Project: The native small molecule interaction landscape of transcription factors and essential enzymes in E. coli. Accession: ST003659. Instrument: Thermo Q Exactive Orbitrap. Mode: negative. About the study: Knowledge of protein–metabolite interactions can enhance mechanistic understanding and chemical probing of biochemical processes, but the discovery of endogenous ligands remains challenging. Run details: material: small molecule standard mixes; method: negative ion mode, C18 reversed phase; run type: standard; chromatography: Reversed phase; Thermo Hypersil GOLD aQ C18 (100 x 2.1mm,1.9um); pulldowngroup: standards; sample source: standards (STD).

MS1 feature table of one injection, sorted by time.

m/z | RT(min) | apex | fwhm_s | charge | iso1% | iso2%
417.213 | 7.02 | 8.0e4 | 87 | - | - | -
467.205 | 7.02 | 6.5e4 | 16 | - | - | -
340.330 | 7.02 | 6.5e4 | 15 | - | - | -
509.278 | 7.02 | 6.3e4 | 8 | - | - | -
274.972 | 7.02 | 6.3e4 | 11 | - | - | -
481.462 | 7.02 | 6.3e4 | 11 | - | - | -
423.277 | 7.02 | 6.2e4 | 29 | - | - | -
365.264 | 7.02 | 5.1e4 | 9 | - | - | -
271.228 | 7.02 | 5.0e4 | 7 | - | - | -
397.107 | 7.02 | 4.9e4 | 14 | - | - | -
757.546 | 7.02 | 4.8e4 | 7 | - | - | -
437.276 | 7.04 | 6.7e4 | 33 | - | - | -
467.410 | 7.04 | 6.3e4 | 13 | - | - | -
506.836 | 7.04 | 5.3e4 | 16 | - | - | -
509.314 | 7.04 | 4.9e4 | 11 | - | - | -
383.316 | 7.06 | 1.0e5 | 30 | - | - | -
523.276 | 7.06 | 9.6e4 | 83 | - | - | -
479.268 | 7.06 | 8.3e4 | 45 | - | - | -
495.263 | 7.06 | 6.4e4 | 33 | - | - | -
547.272 | 7.06 | 5.9e4 | 11 | - | - | -
331.285 | 7.06 | 5.4e4 | 9 | - | - | -
161.979 | 7.06 | 5.1e4 | 12 | - | - | -
471.273 | 7.07 | 9.2e4 | 27 | - | - | -
603.232 | 7.07 | 6.7e4 | 10 | - | - | -
374.188 | 7.07 | 5.6e4 | 71 | - | - | -
306.085 | 7.09 | 5.8e4 | 13 | - | - | -
505.332 | 7.10 | 1.2e5 | 8 | - | - | -
593.514 | 7.12 | 1.2e5 | 23 | - | - | -
474.275 | 7.12 | 7.4e4 | 22 | - | - | -
464.310 | 7.12 | 6.0e4 | 28 | - | - | -
563.306 | 7.12 | 5.9e4 | 11 | - | - | -
278.147 | 7.12 | 5.3e4 | 8 | - | - | -
529.267 | 7.14 | 1.0e5 | 92 | - | - | -
459.295 | 7.14 | 6.3e4 | 13 | - | - | -
517.278 | 7.15 | 6.0e4 | 10 | - | - | -
507.281 | 7.17 | 8.5e4 | 126 | - | - | -
583.295 | 7.17 | 6.4e4 | 27 | - | - | -
355.176 | 7.17 | 5.8e4 | 15 | - | - | -
422.301 | 7.18 | 9.7e4 | 37 | - | - | -
353.342 | 7.18 | 7.3e4 | 38 | - | - | -
427.173 | 7.18 | 6.8e4 | 41 | - | - | -
481.426 | 7.18 | 6.2e4 | 16 | - | - | -
531.277 | 7.18 | 6.2e4 | 14 | - | - | -
538.293 | 7.18 | 6.1e4 | 36 | - | - | -
407.293 | 7.18 | 5.5e4 | 10 | - | - | -
333.192 | 7.18 | 5.5e4 | 16 | - | - | -
287.113 | 7.18 | 5.4e4 | 10 | - | - | -
541.304 | 7.20 | 9.6e4 | 20 | - | - | -
392.960 | 7.20 | 8.8e4 | 86 | - | - | -
318.978 | 7.20 | 7.9e4 | 77 | - | - | -
565.520 | 7.20 | 6.3e4 | 16 | - | - | -
484.264 | 7.20 | 6.2e4 | 35 | - | - | -
206.949 | 7.20 | 5.6e4 | 7 | - | - | -
395.352 | 7.20 | 5.6e4 | 5 | - | - | -
583.333 | 7.20 | 5.5e4 | 13 | - | - | -
188.970 | 7.20 | 5.3e4 | 11 | - | - | -
609.510 | 7.22 | 8.3e4 | 12 | - | - | -
315.181 | 7.22 | 5.4e4 | 13 | - | - | -
547.270 | 7.23 | 8.7e4 | 26 | - | - | -
462.312 | 7.23 | 4.8e4 | 12 | - | - | -
449.312 | 7.25 | 9.5e4 | 39 | - | - | -
299.971 | 7.25 | 7.0e4 | 67 | - | - | -
403.307 | 7.25 | 5.5e4 | 14 | - | - | -
440.863 | 7.25 | 5.2e4 | 17 | - | - | -
401.181 | 7.25 | 5.1e4 | 12 | - | - | -
378.882 | 7.25 | 4.9e4 | 11 | - | - | -
594.163 | 7.25 | 4.9e4 | 8 | - | - | -
556.303 | 7.27 | 8.3e4 | 43 | - | - | -
493.462 | 7.27 | 7.1e4 | 6 | - | - | -
509.314 | 7.27 | 6.7e4 | 8 | - | - | -
434.319 | 7.27 | 5.8e4 | 17 | - | - | -
320.924 | 7.27 | 5.6e4 | 22 | - | - | -
516.283 | 7.27 | 5.1e4 | 10 | - | - | -
495.299 | 7.28 | 8.2e4 | 47 | - | - | -
509.494 | 7.28 | 7.3e4 | 8 | - | - | -
254.948 | 7.28 | 5.6e4 | 144 | - | - | -
754.572 | 7.30 | 1.1e5 | 28 | - | - | -
581.513 | 7.30 | 9.7e4 | 19 | - | - | -
534.283 | 7.30 | 7.0e4 | 14 | - | - | -
563.504 | 7.31 | 8.4e4 | 18 | - | - | -
389.218 | 7.31 | 7.1e4 | 110 | - | - | -
206.985 | 7.31 | 5.5e4 | 12 | - | - | -
316.912 | 7.31 | 4.9e4 | 8 | - | - | -
344.907 | 7.31 | 4.9e4 | 8 | - | - | -
270.926 | 7.35 | 1.3e5 | 251 | - | - | -
533.257 | 7.35 | 9.6e4 | 48 | - | - | -
643.299 | 7.35 | 9.5e4 | 28 | - | - | -
411.347 | 7.35 | 8.4e4 | 52 | - | - | -
796.568 | 7.35 | 5.4e4 | 12 | - | - | -
585.276 | 7.35 | 5.0e4 | 16 | - | - | -
487.289 | 7.36 | 1.1e5 | 34 | - | - | -
201.988 | 7.36 | 1.0e5 | 105 | - | - | -
368.361 | 7.36 | 8.2e4 | 15 | - | - | -
558.301 | 7.36 | 6.0e4 | 13 | - | - | -
225.112 | 7.36 | 6.0e4 | 17 | - | - | -
380.896 | 7.36 | 5.0e4 | 15 | - | - | -
535.276 | 7.38 | 8.3e4 | 35 | - | - | -
447.333 | 7.38 | 7.7e4 | 53 | - | - | -
592.281 | 7.38 | 7.0e4 | 18 | - | - | -
356.911 | 7.38 | 6.0e4 | 24 | - | - | -
680.551 | 7.38 | 5.9e4 | 14 | - | - | -
597.312 | 7.38 | 5.7e4 | 15 | - | - | -
397.224 | 7.38 | 5.5e4 | 7 | - | - | -
477.289 | 7.39 | 8.7e4 | 17 | - | - | -
424.423 | 7.39 | 7.8e4 | 33 | - | - | -
675.542 | 7.39 | 7.4e4 | 20 | - | - | -
499.286 | 7.39 | 7.1e4 | 13 | - | - | -
169.961 | 7.39 | 6.4e4 | 74 | - | - | -
823.601 | 7.39 | 4.9e4 | 8 | - | - | -
463.255 | 7.41 | 7.7e4 | 12 | - | - | -
459.258 | 7.41 | 6.4e4 | 14 | - | - | -
371.171 | 7.41 | 6.3e4 | 13 | - | - | -
260.956 | 7.43 | 1.0e5 | 28 | - | - | -
274.971 | 7.43 | 7.8e4 | 32 | - | - | -
593.277 | 7.43 | 7.5e4 | 50 | - | - | -
298.942 | 7.43 | 7.5e4 | 17 | - | - | -
309.962 | 7.43 | 5.6e4 | 6 | - | - | -
254.948 | 7.43 | 4.7e4 | 10 | - | - | -
567.301 | 7.44 | 8.5e4 | 62 | - | - | -
509.457 | 7.44 | 6.8e4 | 12 | - | - | -
433.281 | 7.44 | 6.0e4 | 17 | - | - | -
792.555 | 7.44 | 5.9e4 | 18 | - | - | -
227.128 | 7.44 | 5.7e4 | 8 | - | - | -
523.509 | 7.44 | 5.6e4 | 13 | - | - | -
535.312 | 7.44 | 5.0e4 | 14 | - | - | -
420.922 | 7.44 | 4.7e4 | 11 | - | - | -
269.139 | 7.44 | 4.4e4 | 9 | - | - | -
332.994 | 7.46 | 9.8e4 | 86 | - | - | -
430.887 | 7.46 | 6.1e4 | 16 | - | - | -
355.176 | 7.46 | 5.6e4 | 10 | - | - | -
341.233 | 7.48 | 5.4e4 | 9 | - | - | -
337.311 | 7.49 | 1.2e5 | 15 | - | - | -
334.904 | 7.49 | 1.2e5 | 138 | - | - | -
284.259 | 7.49 | 1.0e5 | 4 | - | - | -
389.181 | 7.49 | 8.1e4 | 108 | - | - | -
479.268 | 7.49 | 7.9e4 | 37 | - | - | -
392.927 | 7.49 | 5.6e4 | 14 | - | - | -
530.841 | 7.49 | 5.1e4 | 9 | - | - | -
503.286 | 7.51 | 6.2e4 | 31 | - | - | -
827.564 | 7.51 | 5.2e4 | 12 | - | - | -
230.985 | 7.51 | 4.7e4 | 9 | - | - | -
607.293 | 7.52 | 8.3e4 | 29 | - | - | -
442.904 | 7.52 | 8.2e4 | 18 | - | - | -
275.150 | 7.52 | 7.8e4 | 97 | - | - | -
307.930 | 7.52 | 6.7e4 | 22 | - | - | -
606.296 | 7.52 | 6.6e4 | 30 | - | - | -
690.557 | 7.52 | 5.4e4 | 10 | - | - | -
635.561 | 7.54 | 1.1e5 | 25 | 1 | 48 | -
421.910 | 7.54 | 5.8e4 | 5 | - | - | -
458.883 | 7.54 | 5.5e4 | 8 | - | - | -
536.846 | 7.54 | 5.4e4 | 17 | - | - | -
870.579 | 7.56 | 5.7e4 | 10 | - | - | -
571.314 | 7.57 | 7.5e4 | 23 | - | - | -
488.896 | 7.57 | 7.4e4 | 12 | - | - | -
509.314 | 7.57 | 5.6e4 | 11 | - | - | -
529.298 | 7.59 | 8.4e4 | 41 | - | - | -
264.954 | 7.59 | 7.8e4 | 77 | - | - | -
311.222 | 7.59 | 5.9e4 | 11 | - | - | -
570.320 | 7.60 | 1.2e5 | 21 | - | - | -
522.870 | 7.60 | 6.8e4 | 14 | - | - | -
359.208 | 7.60 | 4.9e4 | 10 | - | - | -
284.941 | 7.62 | 1.1e5 | 122 | - | - | -
651.556 | 7.62 | 8.0e4 | 5 | - | - | -
250.939 | 7.62 | 6.3e4 | 41 | - | - | -
257.103 | 7.62 | 6.2e4 | 50 | - | - | -
306.085 | 7.62 | 5.6e4 | 23 | - | - | -
607.566 | 7.62 | 5.6e4 | 8 | - | - | -
544.286 | 7.62 | 5.1e4 | 9 | - | - | -
398.922 | 7.64 | 5.5e4 | 6 | - | - | -
643.299 | 7.64 | 5.4e4 | 10 | - | - | -
523.472 | 7.64 | 5.3e4 | 9 | - | - | -
316.912 | 7.65 | 5.9e4 | 20 | - | - | -
904.567 | 7.65 | 5.7e4 | 10 | - | - | -
254.941 | 7.65 | 5.1e4 | 15 | - | - | -
250.920 | 7.65 | 5.0e4 | 6 | - | - | -
306.909 | 7.67 | 6.1e4 | 14 | - | - | -
823.601 | 7.67 | 5.5e4 | 8 | - | - | -
493.266 | 7.67 | 5.4e4 | 9 | - | - | -
514.863 | 7.67 | 5.3e4 | 9 | - | - | -
331.176 | 7.69 | 8.7e4 | 127 | - | - | -
202.985 | 7.69 | 7.0e4 | 82 | - | - | -
442.904 | 7.69 | 6.5e4 | 7 | - | - | -
266.151 | 7.69 | 6.5e4 | 62 | - | - | -
282.252 | 7.69 | 6.1e4 | 4 | - | - | -
273.027 | 7.69 | 6.0e4 | 12 | - | - | -
397.107 | 7.69 | 5.6e4 | 17 | - | - | -
356.924 | 7.70 | 5.2e4 | 5 | - | - | -
799.546 | 7.72 | 8.9e4 | 5 | - | - | -
216.003 | 7.72 | 7.5e4 | 29 | - | - | -
260.956 | 7.72 | 7.3e4 | 7 | - | - | -
530.840 | 7.72 | 6.4e4 | 26 | - | - | -
427.173 | 7.72 | 6.0e4 | 11 | - | - | -
361.025 | 7.73 | 6.8e4 | 48 | - | - | -
547.271 | 7.73 | 6.4e4 | 17 | - | - | -
333.192 | 7.73 | 5.7e4 | 18 | - | - | -
255.016 | 7.75 | 1.0e5 | 76 | - | - | -
730.608 | 7.75 | 9.8e4 | 105 | - | - | -
299.186 | 7.75 | 6.4e4 | 22 | - | - | -
417.321 | 7.77 | 1.2e5 | 14 | - | - | -
583.333 | 7.77 | 1.1e5 | 40 | 1 | 60 | -
326.314 | 7.77 | 7.0e4 | 13 | - | - | -
710.630 | 7.77 | 6.2e4 | 8 | - | - | -
298.942 | 7.78 | 9.7e4 | 9 | - | - | -
623.561 | 7.78 | 9.0e4 | 20 | - | - | -
178.932 | 7.78 | 6.4e4 | 8 | - | - | -
499.286 | 7.78 | 6.2e4 | 11 | - | - | -
190.998 | 7.78 | 5.9e4 | 17 | - | - | -
703.542 | 7.78 | 5.8e4 | 19 | - | - | -
355.176 | 7.78 | 5.5e4 | 6 | - | - | -
273.134 | 7.80 | 1.1e5 | 166 | - | - | -
395.389 | 7.80 | 9.4e4 | 39 | - | - | -
225.113 | 7.80 | 6.7e4 | 36 | - | - | -
605.551 | 7.80 | 6.3e4 | 11 | - | - | -
289.129 | 7.80 | 5.0e4 | 6 | - | - | -
533.257 | 7.83 | 6.5e4 | 8 | - | - | -
614.793 | 7.83 | 6.4e4 | 14 | - | - | -
462.899 | 7.83 | 6.3e4 | 25 | - | - | -
230.985 | 7.83 | 5.9e4 | 14 | - | - | -
299.259 | 7.83 | 5.9e4 | 13 | - | - | -
348.883 | 7.83 | 5.5e4 | 18 | - | - | -
439.378 | 7.85 | 8.6e4 | 51 | - | - | -
392.927 | 7.85 | 8.2e4 | 60 | - | - | -
185.081 | 7.85 | 6.9e4 | 133 | - | - | -
301.165 | 7.85 | 5.8e4 | 8 | - | - | -
420.922 | 7.85 | 5.8e4 | 18 | - | - | -
228.963 | 7.85 | 5.7e4 | 12 | - | - | -
280.905 | 7.85 | 5.2e4 | 5 | - | - | -
440.889 | 7.86 | 7.0e4 | 19 | - | - | -
199.097 | 7.86 | 6.7e4 | 110 | - | - | -
619.566 | 7.88 | 1.0e5 | 15 | - | - | -
315.144 | 7.88 | 8.7e4 | 151 | - | - | -
776.560 | 7.88 | 6.7e4 | 11 | - | - | -
576.808 | 7.88 | 6.3e4 | 10 | - | - | -
563.306 | 7.88 | 6.2e4 | 5 | - | - | -
429.212 | 7.88 | 6.0e4 | 13 | - | - | -
347.009 | 7.90 | 1.3e5 | 101 | - | - | -
903.563 | 7.90 | 9.7e4 | 42 | 1 | 66 | 68
313.987 | 7.90 | 9.4e4 | 98 | - | - | -
792.612 | 7.90 | 8.3e4 | 7 | - | - | -
710.665 | 7.90 | 7.2e4 | 13 | - | - | -
285.270 | 7.90 | 6.8e4 | 6 | - | - | -
406.976 | 7.90 | 6.5e4 | 12 | - | - | -
639.592 | 7.90 | 5.7e4 | 10 | - | - | -
757.548 | 7.91 | 1.2e5 | 109 | - | - | -
535.545 | 7.91 | 1.1e5 | 79 | - | - | -
290.964 | 7.91 | 6.9e4 | 77 | - | - | -
315.983 | 7.91 | 6.1e4 | 7 | - | - | -
355.176 | 7.91 | 5.7e4 | 7 | - | - | -
704.573 | 7.93 | 6.3e4 | 14 | - | - | -
266.151 | 7.93 | 5.1e4 | 7 | - | - | -
433.244 | 7.94 | 7.7e4 | 134 | - | - | -
421.208 | 7.98 | 8.5e4 | 103 | - | - | -
738.664 | 7.98 | 7.7e4 | 12 | - | - | -
493.265 | 7.98 | 5.8e4 | 6 | - | - | -
572.848 | 7.98 | 5.5e4 | 6 | - | - | -
871.582 | 7.98 | 5.4e4 | 12 | - | - | -
479.249 | 7.99 | 5.4e4 | 8 | - | - | -
712.644 | 8.01 | 8.3e4 | 18 | - | - | -
376.956 | 8.01 | 8.1e4 | 8 | - | - | -
490.858 | 8.01 | 7.0e4 | 22 | - | - | -
581.317 | 8.01 | 6.8e4 | 14 | - | - | -
903.581 | 8.01 | 6.5e4 | 8 | - | - | -
442.861 | 8.01 | 6.3e4 | 18 | - | - | -
453.866 | 8.01 | 6.2e4 | 6 | - | - | -
563.539 | 8.03 | 1.0e5 | 22 | - | - | -
454.879 | 8.03 | 8.6e4 | 71 | - | - | -
677.608 | 8.03 | 8.4e4 | 28 | - | - | -
171.138 | 8.03 | 6.4e4 | 11 | - | - | -
403.917 | 8.03 | 6.4e4 | 10 | - | - | -
380.897 | 8.04 | 7.5e4 | 54 | - | - | -
567.301 | 8.04 | 7.5e4 | 31 | - | - | -
362.941 | 8.04 | 6.9e4 | 8 | - | - | -
257.102 | 8.04 | 6.5e4 | 14 | - | - | -
157.122 | 8.04 | 6.2e4 | 16 | - | - | -
452.898 | 8.04 | 5.9e4 | 7 | - | - | -
754.572 | 8.06 | 1.2e5 | 6 | - | - | -
282.936 | 8.06 | 8.1e4 | 116 | - | - | -
792.611 | 8.06 | 7.5e4 | 16 | - | - | -
825.587 | 8.06 | 6.5e4 | 20 | - | - | -
346.920 | 8.07 | 1.2e5 | 137 | - | - | -
309.962 | 8.07 | 7.8e4 | 60 | - | - | -
680.550 | 8.07 | 6.9e4 | 41 | - | - | -
442.904 | 8.09 | 8.4e4 | 17 | - | - | -
318.926 | 8.09 | 6.9e4 | 61 | - | - | -
895.582 | 8.09 | 6.1e4 | 9 | - | - | -
547.312 | 8.09 | 6.1e4 | 9 | - | - | -
594.163 | 8.09 | 6.1e4 | 10 | - | - | -
299.259 | 8.09 | 6.0e4 | 10 | - | - | -
532.874 | 8.09 | 5.7e4 | 12 | - | - | -
827.564 | 8.11 | 7.8e4 | 10 | - | - | -
479.249 | 8.11 | 5.5e4 | 5 | - | - | -
477.233 | 8.12 | 6.8e4 | 18 | - | - | -
628.809 | 8.12 | 6.5e4 | 11 | - | - | -
250.920 | 8.12 | 6.3e4 | 28 | - | - | -
554.826 | 8.12 | 6.2e4 | 10 | - | - | -
274.971 | 8.12 | 6.2e4 | 19 | - | - | -
417.212 | 8.14 | 7.1e4 | 15 | - | - | -
470.856 | 8.15 | 1.2e5 | 139 | - | - | -
307.930 | 8.15 | 7.0e4 | 21 | - | - | -
488.896 | 8.17 | 9.6e4 | 37 | - | - | -
465.252 | 8.17 | 7.1e4 | 29 | - | - | -
847.561 | 8.17 | 5.8e4 | 16 | - | - | -
178.932 | 8.17 | 5.5e4 | 13 | - | - | -
665.608 | 8.19 | 8.9e4 | 7 | - | - | -
479.268 | 8.19 | 7.8e4 | 18 | - | - | -
905.560 | 8.19 | 7.1e4 | 15 | - | - | -
384.906 | 8.19 | 6.5e4 | 17 | - | - | -
833.545 | 8.20 | 9.3e4 | 74 | - | - | -
223.028 | 8.20 | 8.6e4 | 30 | - | - | -
292.930 | 8.20 | 6.8e4 | 14 | - | - | -
196.943 | 8.20 | 6.1e4 | 13 | - | - | -
371.171 | 8.20 | 6.1e4 | 19 | - | - | -
190.998 | 8.20 | 5.9e4 | 8 | - | - | -
343.176 | 8.22 | 5.9e4 | 6 | - | - | -
858.579 | 8.24 | 6.2e4 | 11 | - | - | -
486.867 | 8.27 | 8.2e4 | 173 | - | - | -
505.875 | 8.27 | 7.6e4 | 19 | - | - | -
530.841 | 8.27 | 7.1e4 | 20 | - | - | -
315.181 | 8.27 | 4.9e4 | 8 | - | - | -
318.927 | 8.28 | 6.4e4 | 11 | - | - | -
999.860 | 8.28 | 5.4e4 | 10 | - | - | -
857.570 | 8.30 | 1.3e5 | 84 | - | - | -
278.933 | 8.30 | 1.1e5 | 167 | - | - | -
523.276 | 8.30 | 8.7e4 | 18 | - | - | -
463.254 | 8.30 | 6.8e4 | 16 | - | - | -
279.163 | 8.30 | 6.7e4 | 28 | - | - | -
567.845 | 8.31 | 6.1e4 | 6 | - | - | -
375.293 | 8.31 | 5.7e4 | 12 | - | - | -
328.965 | 8.33 | 6.3e4 | 7 | - | - | -
880.625 | 8.33 | 6.1e4 | 13 | - | - | -
708.651 | 8.35 | 9.7e4 | 10 | - | - | -
680.550 | 8.35 | 7.8e4 | 15 | - | - | -
277.967 | 8.35 | 6.2e4 | 8 | - | - | -
744.626 | 8.36 | 1.3e5 | 12 | - | - | -
770.566 | 8.36 | 9.9e4 | 111 | - | - | -
171.138 | 8.36 | 6.8e4 | 24 | - | - | -
446.851 | 8.38 | 1.1e5 | 152 | - | - | -
998.678 | 8.38 | 9.4e4 | 4 | - | - | -
870.577 | 8.38 | 8.7e4 | 34 | - | - | -
266.925 | 8.38 | 7.7e4 | 10 | - | - | -
627.560 | 8.40 | 9.7e4 | 14 | - | - | -
522.870 | 8.40 | 9.5e4 | 83 | - | - | -
780.392 | 8.40 | 7.7e4 | 8 | - | - | -
199.097 | 8.40 | 7.1e4 | 13 | - | - | -
473.279 | 8.40 | 7.0e4 | 14 | - | - | -
925.628 | 8.40 | 6.8e4 | 14 | - | - | -
464.275 | 8.40 | 6.4e4 | 11 | - | - | -
460.884 | 8.40 | 6.4e4 | 11 | - | - | -
549.560 | 8.41 | 9.7e4 | 68 | - | - | -
271.118 | 8.41 | 9.3e4 | 129 | - | - | -
754.656 | 8.41 | 7.3e4 | 8 | - | - | -
572.847 | 8.41 | 6.9e4 | 23 | - | - | -
307.930 | 8.41 | 6.9e4 | 7 | - | - | -
506.913 | 8.41 | 6.7e4 | 6 | - | - | -
283.154 | 8.41 | 6.4e4 | 17 | - | - | -
332.994 | 8.43 | 7.4e4 | 12 | - | - | -
456.857 | 8.43 | 7.0e4 | 6 | - | - | -
479.249 | 8.43 | 6.6e4 | 15 | - | - | -
155.070 | 8.44 | 8.2e4 | 137 | - | - | -
389.181 | 8.44 | 6.8e4 | 5 | - | - | -
190.998 | 8.44 | 6.5e4 | 17 | - | - | -
421.207 | 8.46 | 8.2e4 | 27 | - | - | -
244.963 | 8.48 | 6.3e4 | 13 | - | - | -
609.557 | 8.49 | 7.9e4 | 14 | - | - | -
473.279 | 8.49 | 6.9e4 | 6 | - | - | -
567.301 | 8.49 | 6.6e4 | 7 | - | - | -
538.848 | 8.51 | 1.1e5 | 52 | - | - | -
259.118 | 8.51 | 8.5e4 | 119 | - | - | -
851.578 | 8.51 | 8.0e4 | 47 | - | - | -
465.252 | 8.51 | 6.9e4 | 7 | - | - | -
397.107 | 8.52 | 8.5e4 | 52 | - | - | -
359.171 | 8.52 | 8.3e4 | 115 | - | - | -
442.903 | 8.52 | 7.5e4 | 29 | - | - | -
294.946 | 8.52 | 7.4e4 | 13 | - | - | -
417.212 | 8.52 | 6.8e4 | 6 | - | - | -
682.635 | 8.54 | 1.2e5 | 20 | - | - | -
870.577 | 8.54 | 9.5e4 | 9 | - | - | -
468.858 | 8.54 | 8.8e4 | 228 | - | - | -
437.436 | 8.57 | 1.2e5 | 45 | - | - | -
904.568 | 8.57 | 8.8e4 | 33 | - | - | -
560.868 | 8.57 | 8.2e4 | 13 | - | - | -
827.565 | 8.59 | 8.4e4 | 17 | - | - | -
724.681 | 8.59 | 7.0e4 | 13 | - | - | -
554.288 | 8.60 | 8.7e4 | 121 | - | - | -
376.878 | 8.60 | 8.5e4 | 6 | - | - | -
549.524 | 8.60 | 7.4e4 | 9 | - | - | -
591.462 | 8.62 | 9.8e4 | 8 | - | - | -
895.581 | 8.64 | 8.4e4 | 42 | - | - | -
389.217 | 8.64 | 6.9e4 | 18 | - | - | -
453.394 | 8.64 | 6.6e4 | 21 | - | - | -
299.259 | 8.64 | 6.6e4 | 7 | - | - | -
550.866 | 8.65 | 9.2e4 | 45 | - | - | -
701.590 | 8.65 | 8.8e4 | 16 | - | - | -
199.097 | 8.65 | 7.9e4 | 7 | - | - | -
745.566 | 8.67 | 8.1e4 | 17 | - | - | -
462.899 | 8.67 | 6.8e4 | 9 | - | - | -
463.254 | 8.67 | 6.4e4 | 13 | - | - | -
600.813 | 8.70 | 8.8e4 | 7 | - | - | -
230.019 | 8.70 | 8.0e4 | 11 | - | - | -
879.624 | 8.72 | 1.1e5 | 123 | - | - | -
